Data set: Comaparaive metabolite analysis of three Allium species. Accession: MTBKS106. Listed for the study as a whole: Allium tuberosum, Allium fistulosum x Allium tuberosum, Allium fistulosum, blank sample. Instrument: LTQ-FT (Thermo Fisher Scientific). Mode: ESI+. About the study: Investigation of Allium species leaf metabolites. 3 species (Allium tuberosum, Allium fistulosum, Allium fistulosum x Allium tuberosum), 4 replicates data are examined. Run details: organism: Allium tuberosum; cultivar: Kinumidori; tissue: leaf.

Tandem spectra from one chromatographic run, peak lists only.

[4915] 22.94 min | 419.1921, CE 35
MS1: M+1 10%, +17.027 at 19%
408.218	999
405.116	164
404.150	345
403.122	310
401.077	851
395.887	170
382.653	370
378.254	824
375.154	240
347.289	260
317.044	214
275.123	151
257.207	266
239.070	189

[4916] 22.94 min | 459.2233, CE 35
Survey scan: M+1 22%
449.838	66
443.016	231
441.819	135
440.907	698
424.185	67
413.280	84
397.283	77
372.751	78
307.088	93
306.289	999
289.114	119
288.226	323
270.312	71
193.242	82

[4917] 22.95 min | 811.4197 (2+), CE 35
1221.554	71
1165.595	108
1164.557	160
1066.499	47
1065.442	90
801.712	76
793.175	79
788.140	207
737.450	188
736.563	999
722.598	128
681.002	88
680.084	559
666.008	104

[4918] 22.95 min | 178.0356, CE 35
168.824	125
166.020	82
160.041	333
150.169	84
149.167	45
146.138	999
145.086	92
137.049	99
136.150	85
135.061	58
132.971	40
132.116	71
122.152	100
88.057	232

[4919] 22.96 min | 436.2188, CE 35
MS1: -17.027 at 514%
417.928	365
408.459	229
403.941	197
393.218	283
392.068	382
391.029	435
389.888	999
376.244	308
375.093	207
352.050	163
350.065	211
335.341	218
308.151	209
265.952	146

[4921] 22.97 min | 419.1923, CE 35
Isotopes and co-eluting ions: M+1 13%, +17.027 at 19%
402.828	276
401.184	999
396.063	395
387.427	199
383.399	138
378.122	774
377.106	161
359.220	235
317.036	218
299.016	168
286.171	166
257.090	613
254.930	125
201.139	230

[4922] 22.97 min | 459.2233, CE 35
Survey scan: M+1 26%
443.986	280
443.061	570
442.393	162
441.113	727
440.321	777
416.252	140
415.196	309
412.357	181
368.980	169
306.211	999
304.114	418
288.284	504
252.173	137
144.143	133

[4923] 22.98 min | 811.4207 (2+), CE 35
1221.530	96
1165.549	166
1164.534	220
1065.522	96
801.762	96
794.066	86
793.165	90
788.070	286
737.050	847
736.383	999
722.613	196
680.835	118
680.049	715
666.046	209

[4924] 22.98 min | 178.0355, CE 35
163.106	52
162.208	91
160.010	385
156.994	236
150.167	146
149.068	119
146.012	999
145.142	170
137.071	50
135.122	91
134.122	67
122.140	168
121.154	259
88.123	272

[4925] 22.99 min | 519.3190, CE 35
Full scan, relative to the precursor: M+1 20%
502.208	999
491.338	26
473.045	24
434.340	258
406.226	52
281.143	20

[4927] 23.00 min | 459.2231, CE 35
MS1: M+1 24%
442.890	118
441.101	999
440.283	213
423.365	103
415.129	116
397.138	238
307.248	176
306.263	429
289.230	109
288.192	240
211.051	304
193.009	350
175.215	403
144.113	117

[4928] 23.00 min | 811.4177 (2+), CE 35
1221.581	69
1165.554	104
1164.544	144
1065.536	61
801.789	57
793.317	62
788.082	162
737.523	198
736.617	999
723.108	93
722.399	55
680.962	88
680.084	424
666.063	147

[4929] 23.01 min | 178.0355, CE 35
165.890	173
159.968	420
157.093	209
149.999	81
146.115	999
145.063	108
142.135	22
137.129	78
134.160	37
132.067	91
122.046	71
121.081	218
107.076	118
95.100	65

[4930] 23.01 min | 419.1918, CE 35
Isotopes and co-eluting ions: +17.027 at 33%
409.676	155
401.275	765
378.114	233
377.094	411
375.089	212
359.165	193
341.254	143
317.009	232
299.198	289
276.922	156
275.144	188
257.132	999
254.924	135
214.986	138

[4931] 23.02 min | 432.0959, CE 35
422.780	152
418.456	75
416.779	320
414.333	151
413.416	127
401.083	73
396.220	72
390.973	177
388.368	177
387.319	999
385.925	269
371.796	64
344.912	60
319.344	121

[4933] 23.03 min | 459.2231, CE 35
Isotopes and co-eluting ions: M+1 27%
442.944	211
441.219	320
428.995	78
426.801	93
415.203	139
399.078	71
354.827	72
307.144	318
306.176	999
288.196	295
270.191	72
211.234	62
192.953	77
143.989	75

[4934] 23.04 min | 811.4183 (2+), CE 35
1221.609	70
1165.511	92
1164.511	144
1065.581	72
801.761	83
793.575	79
788.179	205
737.470	229
736.602	999
722.650	141
681.065	89
680.123	491
666.497	86
665.849	68

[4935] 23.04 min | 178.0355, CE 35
165.799	211
160.970	36
160.048	408
159.120	34
157.031	416
146.106	999
145.070	75
136.874	51
136.106	48
135.127	89
131.970	36
122.136	120
121.146	204
88.101	154

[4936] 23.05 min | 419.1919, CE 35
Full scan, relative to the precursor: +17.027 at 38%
402.774	140
401.075	535
396.018	199
378.115	271
377.099	394
359.071	383
341.115	243
317.124	334
299.161	160
274.987	348
258.978	121
257.113	999
214.967	113
213.141	138

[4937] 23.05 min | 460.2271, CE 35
450.739	32
443.981	124
442.913	28
442.005	999
430.335	34
428.968	109
427.007	63
424.181	90
412.925	61
398.195	23
321.182	27
308.113	45
303.281	31
288.298	34

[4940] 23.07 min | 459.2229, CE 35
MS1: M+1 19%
444.078	60
441.279	159
440.480	66
413.270	55
397.120	34
307.195	250
306.224	999
304.241	72
289.287	64
288.192	246
270.139	46
211.079	53
193.096	32
144.110	49

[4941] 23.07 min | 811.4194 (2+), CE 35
1221.542	67
1165.582	103
1164.547	133
1065.530	66
801.827	57
793.162	74
788.527	110
787.841	81
737.540	143
736.589	999
722.678	125
680.571	279
679.838	309
666.048	110

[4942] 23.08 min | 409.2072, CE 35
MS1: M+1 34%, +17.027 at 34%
399.748	287
393.980	183
393.052	138
392.147	286
391.179	999
390.231	274
373.291	201
368.019	188
353.162	254
350.353	245
321.208	148
317.012	169
289.230	178
233.264	148

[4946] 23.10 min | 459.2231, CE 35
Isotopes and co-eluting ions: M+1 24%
443.008	94
441.200	257
440.208	135
426.901	52
415.177	86
413.496	44
399.263	58
373.165	40
307.288	121
306.145	999
304.309	42
288.230	377
270.251	83
266.937	62

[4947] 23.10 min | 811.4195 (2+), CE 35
1221.601	105
1165.585	194
1164.608	285
1065.436	129
793.204	153
788.577	186
787.843	181
737.193	999
736.330	950
727.703	109
722.684	213
680.510	551
679.822	487
666.065	297

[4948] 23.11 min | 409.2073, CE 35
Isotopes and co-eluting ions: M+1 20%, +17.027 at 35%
393.234	491
391.283	999
389.200	331
381.028	427
380.175	455
379.152	434
367.230	439
363.444	356
352.954	449
350.967	330
322.887	352
309.744	320
295.081	356
235.152	361

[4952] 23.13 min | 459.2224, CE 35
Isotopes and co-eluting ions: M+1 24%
443.230	151
441.219	186
440.416	292
423.301	72
415.239	77
373.122	80
307.168	162
306.185	999
304.150	108
296.936	68
288.167	284
269.953	57
267.255	91
193.125	55

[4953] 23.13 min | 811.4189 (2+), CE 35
1221.616	62
1165.543	119
1164.591	195
1065.509	100
801.733	58
793.320	64
788.630	102
787.865	95
737.553	220
736.610	999
722.699	174
680.576	294
679.842	274
666.055	138

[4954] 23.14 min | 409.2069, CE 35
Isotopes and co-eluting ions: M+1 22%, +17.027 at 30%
399.764	279
394.471	167
393.374	381
391.198	999
380.176	232
377.327	234
367.000	218
365.062	220
363.379	304
353.134	176
337.270	192
285.211	231
247.237	920
185.022	190

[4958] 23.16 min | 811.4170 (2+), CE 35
1221.457	65
1165.490	85
1164.559	175
1065.511	69
801.677	81
788.113	167
737.486	239
736.587	999
727.636	65
722.620	148
680.526	296
679.784	262
666.470	83
665.859	70

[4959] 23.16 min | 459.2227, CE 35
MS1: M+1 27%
443.128	174
441.267	250
440.372	207
427.747	91
423.040	102
415.446	114
413.138	133
377.352	189
373.294	297
306.234	999
304.260	114
288.237	271
279.231	102
249.067	120

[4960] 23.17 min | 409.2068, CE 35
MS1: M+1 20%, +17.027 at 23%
393.137	175
391.258	999
388.132	143
385.345	343
382.076	200
380.897	280
373.324	180
349.315	141
340.346	233
324.812	149
323.216	588
322.113	152
285.323	267
247.260	846

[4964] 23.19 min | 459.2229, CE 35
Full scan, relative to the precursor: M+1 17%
443.318	120
442.489	179
441.236	482
440.245	139
432.217	97
417.309	101
415.077	92
413.294	117
398.986	181
379.127	130
373.061	192
306.277	999
288.227	159
209.127	103

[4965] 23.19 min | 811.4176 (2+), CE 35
1222.589	56
1221.490	75
1165.549	108
1164.532	188
1065.482	68
793.227	87
788.128	185
737.519	178
736.580	999
727.761	53
722.628	152
680.570	318
679.789	251
666.099	152

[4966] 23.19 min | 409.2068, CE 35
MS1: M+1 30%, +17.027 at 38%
393.077	196
391.021	999
385.139	181
382.131	197
380.839	253
369.405	146
363.002	122
362.077	144
353.324	172
351.236	122
349.259	295
322.780	224
247.189	996
217.126	150

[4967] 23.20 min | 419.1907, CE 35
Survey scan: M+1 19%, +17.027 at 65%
402.331	173
401.136	999
395.875	155
378.071	702
377.125	624
375.136	259
368.041	211
359.127	220
329.245	310
316.987	243
276.982	237
275.105	441
257.124	849
213.154	163

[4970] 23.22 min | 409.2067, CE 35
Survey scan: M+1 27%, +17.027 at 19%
392.826	92
391.926	91
391.070	853
380.426	96
348.881	116
340.341	90
325.172	136
319.800	105
285.103	216
280.769	145
248.167	150
247.205	999
217.231	261
189.126	104

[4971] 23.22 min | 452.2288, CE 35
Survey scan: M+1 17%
288.141	999
270.213	454
252.140	36

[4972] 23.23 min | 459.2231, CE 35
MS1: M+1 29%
443.037	310
442.098	411
441.102	452
417.051	82
415.154	303
412.835	102
401.249	68
373.251	116
370.954	90
368.752	78
361.089	77
306.301	999
288.099	386
192.893	75

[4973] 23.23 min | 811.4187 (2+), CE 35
1221.609	58
1165.583	89
1164.546	165
1065.517	72
801.818	58
793.164	104
788.143	185
737.498	211
736.597	999
723.160	91
722.387	77
681.046	74
680.120	488
666.148	134

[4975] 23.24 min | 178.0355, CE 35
169.003	255
165.901	163
159.953	502
157.094	477
153.889	57
150.055	162
149.097	51
146.151	999
145.133	183
132.075	52
121.983	121
121.084	157
107.127	111
88.098	290

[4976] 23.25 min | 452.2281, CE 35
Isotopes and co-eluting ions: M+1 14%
288.103	999
270.118	454
252.132	28
144.123	156

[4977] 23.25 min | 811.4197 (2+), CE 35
1165.576	77
1164.554	159
1065.501	65
987.340	72
802.082	57
793.224	62
788.537	96
787.800	91
737.555	140
736.582	999
722.591	88
680.622	263
679.867	303
666.074	116

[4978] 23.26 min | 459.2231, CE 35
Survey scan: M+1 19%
444.004	160
442.932	89
441.328	249
440.455	152
415.152	87
402.216	55
398.959	93
347.206	52
320.972	50
307.291	118
306.240	999
288.281	165
266.785	60
246.070	69

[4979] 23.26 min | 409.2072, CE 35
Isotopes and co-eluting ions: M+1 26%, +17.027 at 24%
394.434	139
393.069	250
391.253	999
382.075	133
381.136	215
373.244	165
364.103	160
349.184	167
314.058	103
313.246	92
278.949	92
266.873	91
247.214	255
240.791	136

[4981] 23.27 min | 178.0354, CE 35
169.821	54
166.077	202
163.014	30
160.007	603
156.943	404
150.173	143
148.993	71
146.113	999
137.074	84
136.138	120
132.010	77
114.020	40
90.935	30
88.024	191

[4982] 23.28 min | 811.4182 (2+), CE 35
1165.550	176
1164.556	273
1065.553	120
1042.589	390
988.005	340
987.291	276
793.299	129
788.117	348
736.996	961
736.307	999
722.674	180
680.980	195
680.089	793
666.043	245

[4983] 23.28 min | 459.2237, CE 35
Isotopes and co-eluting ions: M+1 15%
447.687	28
444.044	80
442.808	214
441.189	201
440.231	77
417.396	29
415.164	97
399.001	36
369.128	40
356.269	25
306.180	999
289.118	39
288.161	211
144.050	72

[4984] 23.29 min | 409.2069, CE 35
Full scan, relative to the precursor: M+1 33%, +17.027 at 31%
395.378	220
390.943	999
387.792	89
379.207	310
368.141	126
365.325	368
364.699	214
349.013	159
339.114	101
328.226	101
323.019	94
247.256	112
231.144	98
183.086	186

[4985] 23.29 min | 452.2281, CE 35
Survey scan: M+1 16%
288.175	999
270.215	467
252.235	33
144.165	155

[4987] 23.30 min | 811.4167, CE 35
801.665	131
798.981	212
793.081	106
789.012	88
788.116	249
782.121	72
737.186	999
736.383	754
723.568	61
722.688	165
681.019	231
680.110	691
666.160	229
279.194	60

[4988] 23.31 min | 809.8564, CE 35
798.621	156
794.606	52
793.643	123
792.805	110
787.980	141
787.251	53
781.792	96
777.406	82
736.305	999
727.272	65
722.427	106
679.844	595
665.819	193
279.158	97

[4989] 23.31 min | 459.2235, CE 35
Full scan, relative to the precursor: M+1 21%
444.198	113
441.111	484
440.160	168
432.297	47
429.045	73
427.214	83
423.013	46
415.239	286
404.237	81
398.852	123
327.199	56
306.155	999
243.131	44
195.227	47

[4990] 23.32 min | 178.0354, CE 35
170.084	46
168.931	195
165.848	87
160.066	199
157.030	212
154.170	34
150.098	67
146.040	999
145.160	67
137.096	59
131.972	64
122.150	155
97.073	33
87.998	148

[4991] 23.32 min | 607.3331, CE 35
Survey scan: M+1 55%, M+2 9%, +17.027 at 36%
589.406	43
588.618	58
575.318	33
396.328	200
395.241	999
363.276	101

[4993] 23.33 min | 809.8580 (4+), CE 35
1046.813	316
1042.324	530
1041.656	207
1036.108	186
1023.187	130
1013.497	132
987.074	999
981.110	192
977.746	354
949.290	210
798.604	157
736.348	611
679.776	351
665.847	148

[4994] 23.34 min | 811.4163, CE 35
799.201	151
794.173	89
793.214	73
788.878	103
788.009	165
782.145	123
761.307	48
737.438	187
736.564	999
722.473	78
681.013	85
680.063	443
666.057	149
279.244	59

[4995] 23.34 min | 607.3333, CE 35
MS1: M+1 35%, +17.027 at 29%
589.011	42
575.341	39
396.209	189
395.219	999
363.325	76

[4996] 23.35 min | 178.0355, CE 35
166.011	74
160.112	313
156.999	189
150.141	142
149.150	71
146.115	999
145.127	124
136.869	49
135.133	21
109.066	25
107.016	38
97.061	31
88.076	168

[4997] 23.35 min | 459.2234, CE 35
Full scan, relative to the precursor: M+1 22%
443.009	653
442.274	166
441.153	795
415.078	222
399.745	168
386.055	242
373.093	219
341.329	241
339.157	149
307.310	190
306.246	999
288.317	464
270.136	167
237.214	153
